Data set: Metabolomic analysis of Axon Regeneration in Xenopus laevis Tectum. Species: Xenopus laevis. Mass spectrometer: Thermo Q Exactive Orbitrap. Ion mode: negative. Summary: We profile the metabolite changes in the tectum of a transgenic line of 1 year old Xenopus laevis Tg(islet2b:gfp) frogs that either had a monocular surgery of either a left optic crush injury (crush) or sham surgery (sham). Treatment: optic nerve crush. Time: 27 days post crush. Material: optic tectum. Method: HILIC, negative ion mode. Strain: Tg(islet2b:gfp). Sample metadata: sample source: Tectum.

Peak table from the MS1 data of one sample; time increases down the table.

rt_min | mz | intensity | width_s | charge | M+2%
4.79 | 127.000 | 3.0e3 | 9 | - | -
4.79 | 96.921 | 2.7e3 | 5 | - | -
4.79 | 217.865 | 2.7e3 | 6 | - | -
4.79 | 238.858 | 2.3e3 | 10 | - | -
4.79 | 70.945 | 2.3e3 | 9 | - | -
4.79 | 168.875 | 2.2e3 | 8 | - | -
4.79 | 287.085 | 1.2e3 | 14 | - | -
4.86 | 87.717 | 1.3e3 | 48 | - | -
4.95 | 158.846 | 3.2e4 | 4 | - | -
4.95 | 161.842 | 2.7e4 | 4 | - | -
4.95 | 219.855 | 2.3e4 | 14 | - | -
4.95 | 221.852 | 2.2e4 | 7 | - | -
4.95 | 209.833 | 1.9e4 | 4 | - | -
4.95 | 159.844 | 1.8e4 | 3 | - | -
4.95 | 259.816 | 1.2e4 | 4 | - | -
4.95 | 136.862 | 1.2e4 | 4 | - | -
4.95 | 180.899 | 1.1e4 | 4 | - | -
4.95 | 198.808 | 1.0e4 | 4 | - | -
4.95 | 172.867 | 9.9e3 | 8 | - | -
4.95 | 196.811 | 9.5e3 | 5 | - | -
4.95 | 137.008 | 5.8e3 | 7 | - | -
4.95 | 265.851 | 5.8e3 | 7 | - | -
4.95 | 439.685 | 5.0e3 | 7 | - | -
4.95 | 441.682 | 4.9e3 | 6 | - | -
4.95 | 244.096 | 4.5e3 | 7 | - | -
4.95 | 152.883 | 4.3e3 | 6 | - | -
4.95 | 126.880 | 4.0e3 | 5 | - | -
4.95 | 163.846 | 3.9e3 | 6 | - | -
4.95 | 160.915 | 3.5e3 | 6 | - | -
4.95 | 150.886 | 3.5e3 | 8 | - | -
4.95 | 182.896 | 3.4e3 | 6 | - | -
4.95 | 189.858 | 3.0e3 | 7 | - | -
4.95 | 437.688 | 2.5e3 | 8 | - | -
4.95 | 140.912 | 2.4e3 | 8 | - | -
4.95 | 413.650 | 2.4e3 | 8 | - | -
4.95 | 993.716 | 1.3e3 | 8 | - | -
4.95 | 68.994 | 1.1e3 | 5 | - | -
4.95 | 87.714 | 1.0e3 | 12 | - | -
4.95 | 129.975 | 9.0e2 | 5 | - | -
4.97 | 87.715 | 1.2e3 | 28 | - | -
4.98 | 134.864 | 7.6e3 | 4 | - | -
4.98 | 94.924 | 4.6e3 | 8 | - | -
5.00 | 248.961 | 9.9e3 | 4 | - | -
5.00 | 104.953 | 3.0e3 | 6 | - | -
5.00 | 248.887 | 2.0e3 | 9 | - | -
5.02 | 166.832 | 1.5e4 | 4 | - | -
5.02 | 190.928 | 1.4e4 | 3 | - | -
5.02 | 163.839 | 1.3e4 | 4 | - | -
5.02 | 159.844 | 1.2e4 | 4 | - | -
5.02 | 92.927 | 9.6e3 | 8 | - | -
5.02 | 218.093 | 7.3e3 | 8 | - | -
5.02 | 128.959 | 7.2e3 | 5 | - | -
5.02 | 170.944 | 4.5e3 | 8 | - | -
5.02 | 203.799 | 4.3e3 | 7 | - | -
5.02 | 196.947 | 2.4e3 | 10 | - | -
5.02 | 87.717 | 1.4e3 | 27 | - | -
5.02 | 87.717 | 1.3e3 | 16 | - | -
5.02 | 194.988 | 8.9e2 | 15 | - | -
5.11 | 207.836 | 3.6e4 | 6 | - | -
5.11 | 193.815 | 1.5e4 | 3 | - | -
5.11 | 102.956 | 1.0e4 | 6 | - | -
5.11 | 180.899 | 9.0e3 | 6 | - | -
5.11 | 92.006 | 8.0e3 | 18 | - | -
5.11 | 94.924 | 7.7e3 | 5 | - | -
5.11 | 82.953 | 5.6e3 | 10 | - | -
5.11 | 179.902 | 3.3e3 | 9 | - | -
5.11 | 789.456 | 1.8e3 | 10 | - | -
5.11 | 87.718 | 1.7e3 | 9 | - | -
5.12 | 257.819 | 2.7e4 | 6 | - | -
5.12 | 255.822 | 2.3e4 | 6 | - | -
5.12 | 108.901 | 1.5e4 | 4 | - | -
5.12 | 190.928 | 1.1e4 | 3 | - | -
5.12 | 159.844 | 6.8e3 | 6 | - | -
5.12 | 169.873 | 3.6e3 | 6 | - | -
5.12 | 146.938 | 3.0e3 | 5 | - | -
5.12 | 140.912 | 1.2e3 | 5 | - | -
5.12 | 246.874 | 6.9e2 | 6 | - | -
5.14 | 87.720 | 1.5e3 | 25 | - | -
5.14 | 70.624 | 5.2e2 | 12 | - | -
5.16 | 208.064 | 3.5e4 | 6 | 1 | 30
5.16 | 180.972 | 2.1e4 | 6 | - | -
5.16 | 134.865 | 1.8e4 | 6 | - | -
5.16 | 161.842 | 1.6e4 | 6 | - | -
5.16 | 110.898 | 1.4e4 | 6 | - | -
5.16 | 248.961 | 1.4e4 | 6 | - | -
5.16 | 172.867 | 1.2e4 | 6 | - | -
5.16 | 180.899 | 1.1e4 | 4 | - | -
5.16 | 174.955 | 4.9e3 | 6 | - | -
5.16 | 189.931 | 4.7e3 | 9 | - | -
5.16 | 170.944 | 4.6e3 | 8 | - | -
5.16 | 130.957 | 4.5e3 | 8 | - | -
5.16 | 176.889 | 2.6e3 | 8 | - | -
5.16 | 182.834 | 2.4e3 | 4 | - | -
5.16 | 120.928 | 2.1e3 | 8 | - | -
5.18 | 134.864 | 2.9e4 | 6 | - | -
5.18 | 118.930 | 2.8e4 | 5 | - | -
5.18 | 170.870 | 1.7e4 | 6 | - | -
5.18 | 136.862 | 1.3e4 | 5 | - | -
5.18 | 166.832 | 1.3e4 | 6 | - | -
5.18 | 120.927 | 1.1e4 | 4 | - | -
5.18 | 218.093 | 8.7e3 | 6 | - | -
5.18 | 196.947 | 7.7e3 | 5 | - | -
5.18 | 316.948 | 6.1e3 | 6 | - | -
5.18 | 212.921 | 5.7e3 | 16 | - | -
5.18 | 186.918 | 4.9e3 | 5 | - | -
5.18 | 264.935 | 4.8e3 | 4 | - | -
5.18 | 136.861 | 4.7e3 | 6 | - | -
5.18 | 286.081 | 4.1e3 | 7 | - | -
5.18 | 104.953 | 3.7e3 | 9 | - | -
5.18 | 123.901 | 3.5e3 | 6 | - | -
5.18 | 192.863 | 3.4e3 | 8 | - | -
5.18 | 789.467 | 1.7e3 | 10 | - | -
5.18 | 87.720 | 1.7e3 | 16 | - | -
5.18 | 306.919 | 1.3e3 | 6 | - | -
5.26 | 128.959 | 3.2e4 | 3 | - | -
5.26 | 208.064 | 2.5e4 | 9 | - | -
5.26 | 82.971 | 1.6e4 | 4 | - | -
5.26 | 218.093 | 8.6e3 | 5 | - | -
5.26 | 105.018 | 6.6e3 | 9 | - | -
5.26 | 82.953 | 3.1e3 | 5 | - | -
5.30 | 160.842 | 2.8e4 | 5 | - | -
5.32 | 134.864 | 1.1e4 | 7 | - | -
5.35 | 118.930 | 2.4e4 | 5 | - | -
5.35 | 180.972 | 1.5e4 | 4 | - | -
5.35 | 210.061 | 8.4e3 | 9 | - | -
5.35 | 248.961 | 7.7e3 | 14 | - | -
5.35 | 120.927 | 7.2e3 | 4 | - | -
5.35 | 190.928 | 6.5e3 | 5 | - | -
5.35 | 136.861 | 4.2e3 | 4 | - | -
5.35 | 264.935 | 4.1e3 | 10 | - | -
5.35 | 202.892 | 3.4e3 | 9 | - | -
5.35 | 270.880 | 2.8e3 | 10 | - | -
5.35 | 280.909 | 2.2e3 | 9 | - | -
5.35 | 112.895 | 1.4e3 | 10 | - | -
5.39 | 789.458 | 2.0e3 | 10 | - | -
5.39 | 87.718 | 2.0e3 | 17 | - | -
5.42 | 164.835 | 2.6e4 | 4 | - | -
5.42 | 128.959 | 2.6e4 | 4 | - | -
5.42 | 158.846 | 5.0e3 | 5 | - | -
5.42 | 70.625 | 7.1e2 | 6 | - | -
5.53 | 132.867 | 3.5e4 | 4 | - | -
5.53 | 180.972 | 3.2e4 | 5 | - | -
5.53 | 80.974 | 2.5e4 | 5 | - | -
5.53 | 208.064 | 2.4e4 | 6 | - | -
5.53 | 164.835 | 2.0e4 | 6 | - | -
5.53 | 134.865 | 1.7e4 | 6 | - | -
5.53 | 118.930 | 1.5e4 | 6 | - | -
5.53 | 190.928 | 9.3e3 | 5 | - | -
5.53 | 82.971 | 8.6e3 | 4 | - | -
5.53 | 105.018 | 8.0e3 | 6 | - | -
5.53 | 210.061 | 6.5e3 | 9 | - | -
5.53 | 120.927 | 5.4e3 | 13 | - | -
5.53 | 108.901 | 4.6e3 | 7 | - | -
5.53 | 158.846 | 4.3e3 | 10 | - | -
5.53 | 217.030 | 3.0e3 | 13 | - | -
5.53 | 280.909 | 2.2e3 | 10 | - | -
5.53 | 176.889 | 2.1e3 | 13 | - | -
5.53 | 188.915 | 2.1e3 | 15 | - | -
5.53 | 789.461 | 1.6e3 | 7 | - | -
5.53 | 214.135 | 9.8e2 | 13 | - | -
5.56 | 254.906 | 5.5e3 | 19 | - | -
5.56 | 172.867 | 5.5e3 | 7 | - | -
5.56 | 180.899 | 5.4e3 | 7 | - | -
5.56 | 137.008 | 4.1e3 | 7 | - | -
5.56 | 248.887 | 2.2e3 | 14 | - | -
5.58 | 134.864 | 2.3e4 | 15 | - | -
5.58 | 136.862 | 1.1e4 | 14 | - | -
5.58 | 170.870 | 1.0e4 | 5 | - | -
5.58 | 215.032 | 9.4e3 | 14 | - | -
5.58 | 218.093 | 7.4e3 | 17 | - | -
5.58 | 123.901 | 6.7e3 | 14 | - | -
5.58 | 136.861 | 3.8e3 | 13 | - | -
5.58 | 179.055 | 1.7e3 | 9 | - | -
5.58 | 200.119 | 1.1e3 | 10 | - | -
5.61 | 158.990 | 2.3e3 | 16 | - | -
5.61 | 789.437 | 1.2e3 | 13 | - | -
5.63 | 221.053 | 2.9e4 | 8 | - | -
5.63 | 231.082 | 2.1e4 | 4 | - | -
5.63 | 196.947 | 1.6e4 | 9 | - | -
5.63 | 170.944 | 1.4e4 | 7 | - | -
5.63 | 190.928 | 1.2e4 | 5 | - | -
5.63 | 238.932 | 1.1e4 | 7 | - | -
5.63 | 264.935 | 1.1e4 | 9 | - | -
5.63 | 223.050 | 8.5e3 | 6 | - | -
5.63 | 127.000 | 6.4e3 | 15 | - | -
5.63 | 299.069 | 5.4e3 | 7 | - | -
5.63 | 228.903 | 5.0e3 | 18 | - | -
5.63 | 172.941 | 4.9e3 | 24 | - | -
5.63 | 186.918 | 4.6e3 | 12 | - | -
5.63 | 185.076 | 4.6e3 | 10 | - | -
5.63 | 189.931 | 4.3e3 | 13 | - | -
5.63 | 244.877 | 3.1e3 | 14 | - | -
5.63 | 230.900 | 2.9e3 | 19 | - | -
5.63 | 326.904 | 2.9e3 | 15 | - | -
5.63 | 296.891 | 2.7e3 | 10 | - | -
5.63 | 390.881 | 2.6e3 | 16 | - | -
5.63 | 129.975 | 2.6e3 | 9 | - | -
5.63 | 162.912 | 2.2e3 | 17 | - | -
5.63 | 312.865 | 2.2e3 | 14 | - | -
5.63 | 298.888 | 1.8e3 | 20 | - | -
5.63 | 380.852 | 1.7e3 | 17 | - | -
5.63 | 220.049 | 1.6e3 | 16 | - | -
5.63 | 246.874 | 1.5e3 | 9 | - | -
5.63 | 230.078 | 1.5e3 | 12 | - | -
5.63 | 249.964 | 1.0e3 | 9 | - | -
5.63 | 91.876 | 7.9e2 | 10 | - | -
5.68 | 80.974 | 3.7e4 | 3 | - | -
5.68 | 82.971 | 1.4e4 | 8 | - | -
5.68 | 92.006 | 9.8e3 | 5 | - | -
5.68 | 104.953 | 8.0e3 | 3 | - | -
5.68 | 92.927 | 4.6e3 | 9 | - | -
5.68 | 93.007 | 4.4e3 | 6 | - | -
5.68 | 82.953 | 3.8e3 | 8 | - | -
5.68 | 94.924 | 3.1e3 | 9 | - | -
5.70 | 105.018 | 1.3e4 | 3 | - | -
5.70 | 468.897 | 1.2e3 | 17 | - | -
5.75 | 248.961 | 3.1e4 | 4 | - | -
5.75 | 128.959 | 3.0e4 | 4 | - | -
5.75 | 172.087 | 2.9e4 | 4 | - | -
5.75 | 231.082 | 1.8e4 | 5 | - | -
5.75 | 132.867 | 1.7e4 | 4 | - | -
5.75 | 221.053 | 1.6e4 | 5 | - | -
5.75 | 316.948 | 1.3e4 | 4 | - | -
5.75 | 238.932 | 1.2e4 | 4 | - | -
5.75 | 127.000 | 8.8e3 | 6 | - | -
5.75 | 332.922 | 7.5e3 | 4 | - | -
5.75 | 384.936 | 6.1e3 | 10 | - | -
5.75 | 306.919 | 5.9e3 | 12 | - | -
5.75 | 225.061 | 5.6e3 | 18 | - | -
5.75 | 240.929 | 4.1e3 | 14 | - | -
5.75 | 299.069 | 3.6e3 | 5 | - | -
5.75 | 174.955 | 3.4e3 | 9 | - | -
5.75 | 322.893 | 3.4e3 | 10 | - | -
5.75 | 160.915 | 3.1e3 | 19 | - | -
5.75 | 262.976 | 3.0e3 | 18 | - | -
5.75 | 330.964 | 2.8e3 | 18 | - | -
5.75 | 114.989 | 2.3e3 | 7 | - | -
5.75 | 308.917 | 2.2e3 | 20 | - | -
5.75 | 130.957 | 1.9e3 | 9 | - | -
5.75 | 400.910 | 1.9e3 | 10 | - | -
5.75 | 442.894 | 1.6e3 | 10 | - | -
5.75 | 293.049 | 1.5e3 | 21 | - | -
5.75 | 131.270 | 5.6e2 | 12 | - | -
5.80 | 105.018 | 8.6e3 | 7 | - | -
5.80 | 134.864 | 6.0e3 | 7 | - | -
5.80 | 194.988 | 2.8e3 | 21 | - | -
5.80 | 119.034 | 2.0e3 | 23 | - | -
5.80 | 87.714 | 1.5e3 | 7 | - | -
5.80 | 635.782 | 9.4e2 | 7 | - | -
5.84 | 87.715 | 1.8e3 | 9 | - | -
5.86 | 82.971 | 4.9e3 | 9 | - | -
5.89 | 789.418 | 1.4e3 | 8 | - | -
5.93 | 91.876 | 1.2e3 | 7 | - | -
5.98 | 789.455 | 1.7e3 | 7 | - | -
6.00 | 248.961 | 2.5e4 | 4 | - | -
6.00 | 172.087 | 1.7e4 | 4 | - | -
6.00 | 128.959 | 1.5e4 | 4 | - | -
6.00 | 316.948 | 1.1e4 | 4 | - | -
6.00 | 221.053 | 9.4e3 | 5 | - | -
6.00 | 231.082 | 9.3e3 | 4 | - | -
6.00 | 238.932 | 8.2e3 | 4 | - | -
6.00 | 170.944 | 8.1e3 | 4 | - | -
6.00 | 160.841 | 8.1e3 | 6 | - | -
6.00 | 102.956 | 7.3e3 | 7 | - | -
6.00 | 162.838 | 6.4e3 | 6 | - | -
6.00 | 127.000 | 5.9e3 | 6 | - | -
6.00 | 264.935 | 5.5e3 | 4 | - | -
6.00 | 134.864 | 4.8e3 | 4 | - | -
6.00 | 306.919 | 4.5e3 | 10 | - | -
6.00 | 113.988 | 4.5e3 | 4 | - | -
6.00 | 208.064 | 3.7e3 | 4 | - | -
6.03 | 87.717 | 1.1e3 | 86 | - | -
6.07 | 231.082 | 8.8e3 | 4 | - | -
6.07 | 104.953 | 4.1e3 | 4 | - | -
6.08 | 80.974 | 6.5e3 | 5 | - | -
6.08 | 87.718 | 1.4e3 | 15 | - | -
6.10 | 87.720 | 1.4e3 | 15 | - | -
6.12 | 102.956 | 2.2e4 | 4 | - | -
6.12 | 82.971 | 1.0e4 | 4 | - | -
6.12 | 92.006 | 9.9e3 | 8 | - | -
6.12 | 132.867 | 9.1e3 | 6 | - | -
6.12 | 92.927 | 5.1e3 | 8 | - | -
6.12 | 82.953 | 3.9e3 | 9 | - | -
6.12 | 94.924 | 2.8e3 | 7 | - | -
6.12 | 158.990 | 1.8e3 | 14 | - | -
6.15 | 93.007 | 3.6e3 | 8 | - | -
6.15 | 452.924 | 2.7e3 | 7 | - | -
6.15 | 89.023 | 1.7e3 | 9 | - | -
6.15 | 119.034 | 1.6e3 | 8 | - | -
6.21 | 162.838 | 2.7e4 | 6 | - | -
6.21 | 160.841 | 2.5e4 | 4 | - | -
6.21 | 196.072 | 2.1e4 | 4 | - | -
6.21 | 132.867 | 2.1e4 | 4 | - | -
6.21 | 238.932 | 1.9e4 | 4 | - | -
6.21 | 128.959 | 1.8e4 | 4 | - | -
6.21 | 170.944 | 1.8e4 | 4 | - | -
6.21 | 208.064 | 1.7e4 | 4 | - | -
6.21 | 221.053 | 1.7e4 | 4 | - | -
6.21 | 316.948 | 1.7e4 | 4 | - | -
6.21 | 102.956 | 1.5e4 | 5 | - | -
6.21 | 134.864 | 1.4e4 | 5 | - | -
6.21 | 231.082 | 1.2e4 | 6 | - | -
6.21 | 190.928 | 1.1e4 | 4 | - | -
6.21 | 127.000 | 9.8e3 | 4 | - | -
6.21 | 113.988 | 9.2e3 | 5 | - | -
6.21 | 306.919 | 8.3e3 | 5 | - | -
6.21 | 134.865 | 8.1e3 | 3 | - | -
6.21 | 170.870 | 8.0e3 | 6 | - | -
6.21 | 196.947 | 7.5e3 | 9 | - | -
6.21 | 164.835 | 7.2e3 | 4 | - | -
6.21 | 264.935 | 7.1e3 | 4 | - | -
6.21 | 172.941 | 6.2e3 | 4 | - | -
6.21 | 210.061 | 6.0e3 | 4 | - | -
6.21 | 223.050 | 5.8e3 | 4 | - | -
6.21 | 384.936 | 5.7e3 | 4 | - | -
6.21 | 228.903 | 5.7e3 | 4 | - | -
6.21 | 215.033 | 5.4e3 | 5 | - | -
6.21 | 136.862 | 5.3e3 | 3 | - | -
6.21 | 218.093 | 5.2e3 | 8 | - | -
6.21 | 240.929 | 4.9e3 | 4 | - | -
6.21 | 198.049 | 4.7e3 | 4 | - | -
6.21 | 225.061 | 4.5e3 | 5 | - | -
6.21 | 254.906 | 4.5e3 | 4 | - | -
6.21 | 258.916 | 4.5e3 | 5 | - | -
6.21 | 296.891 | 4.3e3 | 8 | - | -
6.21 | 137.008 | 4.3e3 | 21 | - | -
6.21 | 330.964 | 4.2e3 | 4 | - | -
6.21 | 374.907 | 4.1e3 | 5 | - | -
6.21 | 174.955 | 4.0e3 | 6 | - | -
6.21 | 262.976 | 4.0e3 | 4 | - | -
6.21 | 332.922 | 3.9e3 | 18 | - | -
6.21 | 189.931 | 3.9e3 | 4 | - | -
6.21 | 194.988 | 3.8e3 | 4 | - | -
6.21 | 129.975 | 3.8e3 | 12 | - | -
6.21 | 172.867 | 3.7e3 | 2 | - | -
6.21 | 150.941 | 3.1e3 | 6 | - | -
6.21 | 114.989 | 2.9e3 | 4 | - | -
6.21 | 185.076 | 2.8e3 | 10 | - | -
6.21 | 230.900 | 2.7e3 | 9 | - | -
6.21 | 118.930 | 2.7e3 | 9 | - | -
6.21 | 308.916 | 2.4e3 | 9 | - | -
6.21 | 298.888 | 2.1e3 | 8 | - | -
6.21 | 400.910 | 2.1e3 | 10 | - | -
6.21 | 322.893 | 2.1e3 | 14 | - | -
6.21 | 257.919 | 1.8e3 | 9 | - | -
6.21 | 140.985 | 1.6e3 | 6 | - | -
6.21 | 299.069 | 1.6e3 | 9 | - | -
6.21 | 398.951 | 1.6e3 | 9 | - | -
6.21 | 217.030 | 1.4e3 | 9 | - | -
6.22 | 87.713 | 2.1e3 | 7 | - | -
6.24 | 91.876 | 9.6e2 | 21 | - | -
6.28 | 993.500 | 9.5e2 | 15 | - | -
6.29 | 80.974 | 2.1e4 | 4 | - | -
6.29 | 160.841 | 1.9e4 | 4 | - | -
6.29 | 248.961 | 1.7e4 | 4 | - | -
6.29 | 196.072 | 1.4e4 | 4 | - | -
6.29 | 132.867 | 1.3e4 | 5 | - | -
6.29 | 208.064 | 1.3e4 | 4 | - | -
6.29 | 105.018 | 1.1e4 | 4 | - | -
6.29 | 170.944 | 9.0e3 | 4 | - | -
6.29 | 134.864 | 7.5e3 | 5 | - | -
6.36 | 180.972 | 2.5e4 | 4 | - | -
6.36 | 87.721 | 9.3e2 | 8 | - | -
6.40 | 80.974 | 1.1e4 | 6 | - | -
6.43 | 105.018 | 4.9e3 | 7 | - | -
6.45 | 160.841 | 2.9e4 | 4 | - | -
6.45 | 162.838 | 2.9e4 | 4 | - | -
6.45 | 248.961 | 2.4e4 | 4 | - | -
6.45 | 196.072 | 1.9e4 | 4 | - | -
6.45 | 132.867 | 1.8e4 | 3 | - | -
6.45 | 208.064 | 1.6e4 | 4 | 1 | 36
6.45 | 164.835 | 1.1e4 | 4 | - | -
6.45 | 128.959 | 1.0e4 | 4 | - | -
6.45 | 190.928 | 9.7e3 | 4 | - | -
6.45 | 316.948 | 9.4e3 | 4 | - | -
6.45 | 238.932 | 8.3e3 | 4 | - | -
6.45 | 170.944 | 7.8e3 | 4 | - | -
6.45 | 170.870 | 7.3e3 | 4 | - | -
6.45 | 136.862 | 5.3e3 | 5 | - | -
6.45 | 127.000 | 5.1e3 | 5 | - | -
6.45 | 264.060 | 5.1e3 | 5 | - | -
6.45 | 258.916 | 4.5e3 | 5 | - | -
6.45 | 218.093 | 4.4e3 | 7 | - | -
6.45 | 172.867 | 4.1e3 | 8 | - | -
6.45 | 196.947 | 3.9e3 | 4 | - | -
6.45 | 384.936 | 3.9e3 | 6 | - | -
6.45 | 264.935 | 3.8e3 | 4 | - | -
6.45 | 215.033 | 3.4e3 | 4 | - | -
6.45 | 172.941 | 2.9e3 | 3 | - | -
6.45 | 306.919 | 2.8e3 | 6 | - | -
6.45 | 208.934 | 2.8e3 | 5 | - | -
6.45 | 129.975 | 2.4e3 | 8 | - | -
6.45 | 204.944 | 2.4e3 | 4 | - | -
6.45 | 374.907 | 2.1e3 | 8 | - | -
6.45 | 332.922 | 2.0e3 | 8 | - | -
6.45 | 330.964 | 1.7e3 | 10 | - | -
6.45 | 286.081 | 1.7e3 | 6 | - | -
6.45 | 114.989 | 1.7e3 | 10 | - | -
6.45 | 254.032 | 1.6e3 | 6 | - | -
6.45 | 140.985 | 1.3e3 | 12 | - | -
